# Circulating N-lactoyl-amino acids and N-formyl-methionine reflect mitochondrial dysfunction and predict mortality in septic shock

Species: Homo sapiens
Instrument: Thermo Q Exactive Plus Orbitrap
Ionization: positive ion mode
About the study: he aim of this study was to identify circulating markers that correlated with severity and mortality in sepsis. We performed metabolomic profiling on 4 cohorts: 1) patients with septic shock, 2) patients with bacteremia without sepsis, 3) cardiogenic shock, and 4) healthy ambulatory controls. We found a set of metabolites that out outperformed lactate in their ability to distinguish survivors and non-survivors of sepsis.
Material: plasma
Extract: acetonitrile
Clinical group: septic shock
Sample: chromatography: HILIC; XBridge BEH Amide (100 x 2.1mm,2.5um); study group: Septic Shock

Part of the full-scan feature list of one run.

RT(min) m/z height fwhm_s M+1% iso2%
2.46 128.071 1.5e5 15 - -
2.46 109.032 1.3e5 7 - -
2.46 292.025 1.2e5 20 - -
2.46 273.059 1.1e5 11 - -
2.48 228.069 2.4e5 25 - -
2.50 184.108 2.2e5 17 9 -
2.50 167.056 1.0e5 12 - -
2.50 141.004 8.3e4 11 - -
2.54 167.079 1.0e6 10 7 -
2.54 302.232 5.8e5 22 - -
2.54 96.044 3.3e5 14 - -
2.54 361.105 6.1e4 29 - -
2.56 388.306 1.7e5 29 23 -
2.60 121.072 1.0e6 9 - -
2.60 304.019 4.6e5 14 14 36
2.60 158.092 3.8e5 11 - -
2.60 140.071 2.2e5 12 - -
2.60 303.236 1.1e5 22 - -
2.60 309.167 9.2e4 21 - -
2.60 120.081 7.2e4 46 - -
2.60 150.128 6.6e4 12 - -
2.60 265.105 6.2e4 20 - -
2.60 213.123 6.0e4 39 - -
2.62 312.217 9.5e5 23 20 -
2.62 102.066 3.7e5 11 - -
2.62 272.185 1.5e5 20 16 -
2.62 311.146 1.2e5 18 - -
2.62 85.028 9.2e4 23 - -
2.64 140.082 4.3e5 24 - -
2.64 234.043 2.4e5 13 10 -
2.64 127.087 1.9e5 12 - -
2.64 90.037 1.1e5 11 - -
2.64 232.058 1.1e5 27 - -
2.64 188.014 8.5e4 10 - -
2.64 303.131 6.2e4 25 - -
2.66 358.258 1.1e6 22 22 3
2.66 150.058 1.1e6 12 - -
2.66 221.065 4.4e5 11 9 -
2.66 171.088 4.1e5 11 7 -
2.66 198.076 3.1e5 11 - -
2.66 336.217 2.8e5 20 21 -
2.66 180.088 2.7e5 11 - -
2.66 356.243 2.5e5 36 20 -
2.66 330.228 2.0e5 22 19 -
2.66 237.038 1.0e5 11 - -
2.66 132.048 9.7e4 12 - -
2.66 220.058 9.6e4 10 - -
2.66 154.086 8.9e4 16 - -
2.66 137.060 8.0e4 15 - -
2.66 196.083 7.3e4 11 - -
2.66 385.278 6.5e4 32 - -
2.66 256.129 6.4e4 10 - -
2.66 521.272 6.4e4 33 - -
2.66 200.107 6.3e4 13 - -
2.66 208.112 6.2e4 10 - -
2.66 289.252 6.0e4 33 - -
2.68 300.217 4.2e5 20 17 -
2.68 211.119 3.5e5 12 10 -
2.68 139.050 2.8e5 11 - -
2.68 174.091 7.1e4 9 - -
2.68 218.048 6.7e4 12 - -
2.68 107.049 6.6e4 32 - -
2.68 493.168 6.4e4 34 - -
2.70 167.093 8.9e5 13 7 -
2.70 186.112 8.7e5 13 10 -
2.70 171.113 2.9e5 13 - -
2.70 267.077 2.1e5 12 13 -
2.70 172.097 1.6e5 29 - -
2.70 85.028 1.1e5 5 - -
2.70 122.024 6.2e4 11 - -
2.72 116.071 4.0e5 13 - -
2.72 245.095 1.9e5 11 - -
2.79 142.061 6.4e5 12 6 -
2.79 199.108 4.2e5 17 9 -
2.79 512.334 1.8e5 37 - -
2.79 516.317 6.1e4 36 - -
2.79 184.083 5.8e4 11 - -
2.81 212.103 2.9e5 10 - -
2.81 235.119 2.8e5 12 12 -
2.81 146.081 2.6e5 11 - -
2.81 129.079 2.3e5 9 - -
2.81 400.196 1.6e5 30 26 -
2.81 167.074 1.3e5 11 - -
2.81 245.100 1.2e5 11 - -
2.81 377.154 1.1e5 27 - -
2.81 240.024 9.1e4 26 - -
2.81 97.065 7.7e4 29 - -
2.81 97.076 7.4e4 12 - -
2.83 248.168 1.9e5 19 18 -
2.83 234.085 1.6e5 11 - -
2.83 85.028 1.3e5 13 - -
2.83 329.218 1.2e5 30 - -
2.83 197.064 1.2e5 24 - -
2.83 235.108 8.4e4 6 - -
2.83 184.097 6.7e4 13 - -
2.83 223.117 6.3e4 12 - -
2.85 198.062 5.2e5 11 7 -
2.85 309.121 3.5e5 22 14 -
2.85 360.274 3.2e5 26 - -
2.85 132.987 1.1e5 13 - -
2.85 181.086 1.0e5 26 - -
2.85 154.053 8.5e4 11 - -
2.85 153.139 6.8e4 11 - -
2.85 177.055 6.5e4 35 - -
2.85 131.045 6.2e4 10 - -
2.87 355.172 9.6e4 28 - -
2.87 523.288 8.4e4 31 - -
2.89 183.074 2.5e5 11 - -
2.89 305.110 1.8e5 16 - -
2.89 99.055 1.3e5 99 - -
2.89 185.071 1.1e5 25 - -
2.89 105.066 1.0e5 10 - -
2.89 115.050 6.9e4 16 - -
2.91 172.072 8.9e5 45 - -
2.91 285.064 5.5e5 24 15 -
2.91 201.102 4.8e5 26 14 -
2.91 229.097 3.5e5 26 15 -
2.91 188.071 3.4e5 26 - -
2.91 205.097 2.8e5 26 25 -
2.91 306.044 2.3e5 22 - -
2.91 130.065 2.1e5 26 - -
2.91 159.092 2.1e5 26 - -
2.91 260.059 1.1e5 26 - -
2.91 162.058 8.7e4 26 - -
2.91 305.161 7.8e4 26 - -
2.91 161.092 7.4e4 11 - -
2.91 252.123 7.2e4 26 - -
2.91 127.039 6.0e4 23 - -
2.91 239.089 5.8e4 21 - -
2.93 186.051 7.9e5 24 7 8
2.93 118.065 4.6e5 27 10 -
2.93 137.071 3.8e5 29 - -
2.93 122.032 3.8e5 26 - -
2.93 143.081 3.2e5 20 - -
2.93 122.081 3.1e5 50 - -
2.93 184.060 2.8e5 22 - -
2.93 284.062 2.0e5 24 - -
2.93 125.071 1.7e5 32 - -
2.93 479.229 1.4e5 30 - -
2.93 581.239 1.1e5 26 - -
2.93 109.028 9.8e4 21 - -
2.93 404.191 8.9e4 20 - -
2.93 162.055 7.9e4 22 - -
2.93 236.095 7.6e4 24 - -
2.93 359.124 7.1e4 34 - -
2.93 258.077 6.0e4 23 - -
2.95 583.255 8.9e5 33 35 8
2.95 259.165 3.0e5 19 15 -
2.95 308.185 3.0e5 18 20 -
2.95 281.147 2.8e5 12 12 12
2.95 218.042 1.8e5 21 - -
2.95 166.123 1.6e5 17 - -
2.95 129.066 1.2e5 23 - -
2.95 100.039 1.1e5 12 - -
2.95 154.050 1.0e5 23 - -
2.95 181.053 8.7e4 11 - -
2.95 189.073 8.1e4 11 - -
2.95 281.113 7.2e4 18 - -
2.95 303.095 6.6e4 15 - -
2.95 249.096 6.4e4 11 - -
2.97 308.085 6.3e5 12 12 10
2.97 286.103 5.7e5 12 - -
2.97 112.051 3.4e5 12 - -
2.97 306.089 3.3e5 12 - -
2.97 324.059 2.7e5 12 - -
2.97 166.072 2.6e5 11 - -
2.97 100.112 1.4e5 92 - -
2.97 227.114 1.1e5 11 - -
2.97 575.243 1.0e5 10 - -
2.97 323.057 7.4e4 12 - -
2.97 194.085 7.2e4 10 - -
2.97 138.066 7.1e4 18 - -
2.99 173.043 6.9e4 11 - -
3.01 136.112 1.3e5 16 - -
3.01 208.097 6.4e4 16 - -
3.03 321.059 1.1e6 12 11 -
3.03 154.061 9.6e5 12 6 -
3.03 312.217 8.2e5 16 - -
3.03 218.048 6.6e5 13 8 -
3.03 341.156 5.5e5 12 13 -
3.03 185.092 5.4e5 11 7 -
3.03 587.182 2.8e5 10 23 -
3.03 136.062 2.6e5 12 - -
3.03 121.065 1.2e5 12 - -
3.03 121.048 1.1e5 16 - -
3.03 218.081 9.9e4 23 - -
3.03 603.156 9.5e4 7 - -
3.03 141.139 8.6e4 11 - -
3.03 287.106 7.4e4 11 - -
3.03 152.058 7.2e4 12 - -
3.03 201.021 6.2e4 11 - -
3.05 246.108 2.1e5 9 - -
3.05 130.050 1.9e5 28 - -
3.05 561.228 1.8e5 7 25 -
3.05 156.077 1.3e5 11 - -
3.05 183.088 9.4e4 10 - -
3.05 262.012 6.9e4 11 - -
3.05 167.056 6.3e4 11 - -
3.05 147.076 5.8e4 16 - -
3.07 240.123 7.6e4 11 - -
